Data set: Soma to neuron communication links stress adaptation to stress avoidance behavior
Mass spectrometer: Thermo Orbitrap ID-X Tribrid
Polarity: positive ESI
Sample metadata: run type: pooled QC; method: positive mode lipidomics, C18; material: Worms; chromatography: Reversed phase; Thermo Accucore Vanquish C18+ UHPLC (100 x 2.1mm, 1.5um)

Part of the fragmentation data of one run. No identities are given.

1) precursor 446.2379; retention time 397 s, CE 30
[225.4395, 999],
[227.5695, 979],
[55.5933, 953],
[103.3058, 917],
[86.9244, 899],
[157.8945, 863],
[162.3946, 858]

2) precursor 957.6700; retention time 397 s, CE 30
[184.0733, 999],
[111.6042, 93],
[172.6662, 84],
[126.7842, 81],
[304.5833, 81],
[707.0447, 73],
[177.7062, 73]

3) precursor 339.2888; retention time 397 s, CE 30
[92.0446, 999],
[288.1578, 911],
[73.0215, 867],
[83.9251, 781]

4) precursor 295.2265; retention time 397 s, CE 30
[134.4689, 999],
[139.3071, 975],
[161.1581, 891],
[182.4704, 853],
[95.6254, 792],
[51.0994, 782]

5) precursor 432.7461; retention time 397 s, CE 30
[341.1775, 999],
[70.5884, 304],
[52.8110, 284],
[67.3476, 279],
[220.9672, 267]

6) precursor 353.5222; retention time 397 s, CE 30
[101.7093, 999],
[103.3733, 999],
[164.1541, 980]

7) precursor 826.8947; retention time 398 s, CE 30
[184.0734, 999],
[185.0765, 34]

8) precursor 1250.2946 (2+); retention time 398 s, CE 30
[184.0733, 999],
[665.4538, 324],
[524.3134, 220],
[848.5174, 188],
[789.4457, 133],
[666.4572, 127],
[826.5377, 94],
[849.5212, 90],
[790.4493, 55],
[525.3165, 51],
[185.0766, 49],
[827.5417, 45]

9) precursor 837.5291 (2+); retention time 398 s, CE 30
[184.0731, 999],
[665.4541, 219],
[524.3145, 140],
[848.5196, 86],
[789.4517, 67],
[666.4526, 66],
[849.5218, 37]

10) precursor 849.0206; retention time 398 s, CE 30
[665.4537, 999],
[146.9816, 598],
[666.4570, 461],
[789.4454, 164],
[790.4484, 81],
[487.2211, 54],
[643.4711, 51],
[184.0731, 38],
[359.2575, 36]

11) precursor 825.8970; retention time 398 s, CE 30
[184.0733, 999]

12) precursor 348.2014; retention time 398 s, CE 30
[169.0858, 999],
[51.9709, 889],
[72.8766, 816],
[118.9565, 701]

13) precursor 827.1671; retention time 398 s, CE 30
[184.0733, 999],
[185.0765, 43]

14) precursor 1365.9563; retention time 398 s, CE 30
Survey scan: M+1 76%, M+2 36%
[184.0731, 999],
[185.0765, 147],
[827.5480, 40],
[186.0783, 38]

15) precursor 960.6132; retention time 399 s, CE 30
[942.6275, 999],
[942.1178, 871],
[166.1593, 650],
[184.0728, 579],
[146.0703, 401],
[184.1691, 397],
[919.7955, 392]

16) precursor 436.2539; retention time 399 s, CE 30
[149.0233, 999],
[250.2872, 899],
[166.9209, 804],
[138.0500, 749]

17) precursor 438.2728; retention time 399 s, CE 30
[133.0859, 999],
[91.5783, 987],
[249.2812, 892],
[64.9624, 887],
[248.5573, 876],
[193.5905, 804],
[57.8486, 781],
[84.8128, 724],
[71.8610, 712]

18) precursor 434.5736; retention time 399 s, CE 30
[311.4474, 999],
[50.0468, 978],
[60.2572, 965],
[53.9066, 939],
[166.5749, 860],
[156.3107, 842],
[54.2663, 828],
[266.7040, 823],
[73.5360, 786]

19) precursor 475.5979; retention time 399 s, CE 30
[363.1768, 999],
[152.0012, 904],
[113.0618, 881],
[189.9196, 817]

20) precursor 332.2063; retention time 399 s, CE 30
[175.5230, 999],
[234.8136, 886],
[149.9780, 886],
[61.2644, 801]

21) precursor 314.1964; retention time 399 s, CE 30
[74.0855, 999],
[58.9832, 952],
[120.6868, 939],
[95.2112, 932],
[104.0342, 926],
[273.5504, 910]

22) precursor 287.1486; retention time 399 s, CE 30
[208.7299, 999],
[51.9074, 874]

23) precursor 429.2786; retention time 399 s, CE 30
[349.5944, 999],
[95.6616, 953],
[278.8690, 943],
[190.1523, 938],
[163.3695, 911],
[76.6286, 910],
[53.5681, 897],
[59.0938, 857]

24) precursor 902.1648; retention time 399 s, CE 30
[184.0738, 999],
[186.5117, 377],
[231.5019, 302]

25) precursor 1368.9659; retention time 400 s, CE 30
[184.0730, 999],
[185.0763, 204],
[186.0774, 46],
[220.8225, 45],
[774.3303, 42],
[715.3552, 40]

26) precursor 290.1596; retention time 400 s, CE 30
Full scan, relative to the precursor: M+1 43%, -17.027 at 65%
[169.0856, 999],
[205.1812, 280],
[143.9307, 254],
[222.0395, 244]

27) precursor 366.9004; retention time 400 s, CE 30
[249.2119, 999],
[174.0675, 980],
[62.0694, 967],
[238.8169, 912]

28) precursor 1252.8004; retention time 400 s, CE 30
[184.0729, 999],
[665.4522, 254],
[575.0327, 190],
[974.8361, 183],
[292.0912, 177],
[1146.7543, 167]

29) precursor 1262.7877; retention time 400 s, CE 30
[665.4567, 999],
[666.4580, 840],
[146.9814, 463],
[790.4442, 300],
[667.4589, 297],
[848.5126, 189],
[849.5244, 163],
[789.4534, 125],
[791.4540, 109],
[953.8655, 99],
[465.0041, 98],
[760.5870, 97],
[750.8683, 92],
[312.9019, 83]

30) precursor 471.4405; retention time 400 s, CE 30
[88.1123, 999],
[100.8252, 934],
[187.5899, 922],
[75.4507, 899]

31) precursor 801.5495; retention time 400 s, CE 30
[184.0731, 999],
[219.1741, 387],
[86.0962, 39]

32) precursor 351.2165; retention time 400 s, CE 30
[63.0152, 999],
[64.7796, 939],
[103.4498, 919],
[339.1319, 919],
[170.5070, 899],
[97.4069, 883],
[283.7267, 862]

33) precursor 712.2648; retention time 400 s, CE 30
[92.8354, 999],
[100.8045, 988],
[529.9507, 959],
[493.8952, 930],
[98.9764, 921]

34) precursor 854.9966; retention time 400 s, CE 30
[184.0731, 999],
[524.3158, 84],
[185.0770, 33]

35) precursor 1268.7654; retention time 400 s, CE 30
[524.3126, 999],
[184.0733, 781],
[525.3187, 471],
[665.4506, 229],
[181.0258, 194],
[1090.3596, 172]

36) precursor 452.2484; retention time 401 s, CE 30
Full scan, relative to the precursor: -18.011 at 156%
[89.0597, 999],
[86.5188, 880],
[410.4246, 843],
[188.5232, 783]

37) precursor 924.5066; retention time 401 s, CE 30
[524.3137, 999],
[864.4846, 536],
[924.5078, 495],
[622.2838, 358],
[172.1438, 333],
[189.8843, 273]

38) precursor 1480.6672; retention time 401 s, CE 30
[1326.4105, 999],
[184.0722, 926],
[169.3711, 837],
[378.0953, 780],
[275.5176, 768]

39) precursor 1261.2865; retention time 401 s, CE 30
[665.4545, 999],
[146.9815, 306],
[666.4572, 294],
[848.5243, 259],
[789.4363, 233],
[184.0740, 92],
[849.5247, 88],
[790.4456, 76],
[524.4164, 56],
[396.9589, 55],
[156.9856, 47]

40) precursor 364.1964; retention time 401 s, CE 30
[103.7786, 999],
[98.0891, 895],
[279.7431, 840],
[63.1856, 793],
[57.3006, 780]

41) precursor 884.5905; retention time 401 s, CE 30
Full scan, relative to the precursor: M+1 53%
[184.0731, 999],
[826.5369, 34]

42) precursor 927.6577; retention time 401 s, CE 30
[184.0747, 999],
[524.3237, 606],
[827.6740, 375],
[306.0201, 344],
[174.8108, 324]

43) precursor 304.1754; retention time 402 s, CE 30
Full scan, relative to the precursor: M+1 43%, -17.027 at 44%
[124.9513, 999],
[270.1625, 954],
[134.8476, 917],
[77.9009, 877],
[114.9030, 851]

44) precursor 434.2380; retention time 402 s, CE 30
[88.1120, 999],
[99.0436, 930],
[123.9066, 753],
[184.2134, 706],
[328.6692, 630],
[104.0178, 595],
[211.9629, 567]

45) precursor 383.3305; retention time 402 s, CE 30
[383.3253, 999],
[83.0855, 492],
[95.0852, 458],
[109.1006, 372],
[57.0698, 278],
[81.0697, 228],
[97.1012, 213],
[349.4175, 192],
[78.9356, 184],
[186.2200, 173]

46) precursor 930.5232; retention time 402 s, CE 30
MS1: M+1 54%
[665.4586, 999],
[184.0733, 385],
[146.9827, 370],
[848.5217, 353],
[681.7258, 167],
[422.8804, 163]

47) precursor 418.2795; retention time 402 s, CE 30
[88.1120, 999],
[59.0605, 440],
[360.6712, 423],
[82.1059, 395],
[246.9816, 369]

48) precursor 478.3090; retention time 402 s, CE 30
[88.1121, 999],
[228.6725, 251],
[295.1338, 237],
[283.6240, 202]

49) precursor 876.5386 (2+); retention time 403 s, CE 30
[858.0504, 999],
[858.5461, 529],
[166.1588, 363],
[857.5567, 259],
[1549.9485, 231],
[859.0573, 197],
[298.2030, 166],
[876.5395, 133],
[184.0741, 133],
[285.1825, 117],
[216.1226, 116],
[1550.9410, 98],
[367.2608, 87],
[284.1865, 82],
[1217.8944, 72],
[936.0435, 71],
[214.0425, 66]

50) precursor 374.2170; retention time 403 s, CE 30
[88.1119, 999],
[89.5548, 555],
[82.7687, 510],
[61.1499, 480]

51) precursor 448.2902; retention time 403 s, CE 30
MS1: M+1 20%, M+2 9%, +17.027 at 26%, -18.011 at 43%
[88.1121, 999],
[59.0604, 406],
[108.1241, 312],
[105.9879, 311],
[174.0539, 288],
[64.0602, 287],
[74.9285, 274]
